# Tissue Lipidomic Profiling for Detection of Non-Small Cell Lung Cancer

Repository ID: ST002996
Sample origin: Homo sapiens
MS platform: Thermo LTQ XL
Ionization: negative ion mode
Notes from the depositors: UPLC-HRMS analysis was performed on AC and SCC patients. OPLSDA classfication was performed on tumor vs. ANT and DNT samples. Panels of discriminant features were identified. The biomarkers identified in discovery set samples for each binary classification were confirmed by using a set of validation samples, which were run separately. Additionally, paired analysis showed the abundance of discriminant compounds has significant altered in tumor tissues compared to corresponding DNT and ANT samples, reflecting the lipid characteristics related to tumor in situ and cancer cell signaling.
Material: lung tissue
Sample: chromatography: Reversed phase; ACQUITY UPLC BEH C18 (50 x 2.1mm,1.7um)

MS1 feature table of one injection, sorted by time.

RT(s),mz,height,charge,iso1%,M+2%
817,802.561,2.0e5,-,-,-
817,835.534,1.6e5,-,-,-
817,1004.728,1.4e5,1,82,-
817,1177.799,9.2e4,-,-,-
818,752.601,2.2e5,1,44,-
818,642.560,1.9e5,-,-,-
818,837.644,1.5e5,1,40,-
818,804.633,1.3e5,-,-,-
818,736.646,1.2e5,-,-,-
818,674.586,9.7e4,-,-,-
818,694.595,9.5e4,-,-,-
819,668.576,4.2e5,-,-,-
819,669.579,4.1e5,1,39,-
819,820.645,3.5e5,1,60,19
819,901.703,1.9e5,1,54,-
819,139.006,1.3e5,-,-,-
819,698.586,1.3e5,1,60,-
819,725.606,1.2e5,-,-,-
819,1070.676,1.1e5,-,-,-
819,762.615,6.8e4,-,-,-
821,896.678,3.7e5,1,55,-
821,219.045,3.2e5,-,-,-
821,456.106,7.6e4,-,-,-
821,1036.749,6.7e4,-,-,-
821,777.605,6.2e4,-,-,-
822,855.660,4.2e5,-,-,-
822,192.022,2.2e5,-,-,-
822,890.695,2.2e5,-,-,-
822,850.632,1.7e5,1,66,-
822,699.498,8.8e4,-,-,-
823,898.691,4.2e5,1,56,-
823,134.893,1.5e5,-,-,-
823,325.078,1.4e5,-,-,-
823,226.801,1.2e5,-,-,-
823,244.067,1.2e5,-,-,-
823,868.689,1.0e5,-,-,-
823,912.656,9.6e4,-,-,-
825,1098.708,1.9e5,1,86,-
825,790.976,1.5e5,2,123,-
825,174.012,1.3e5,-,-,-
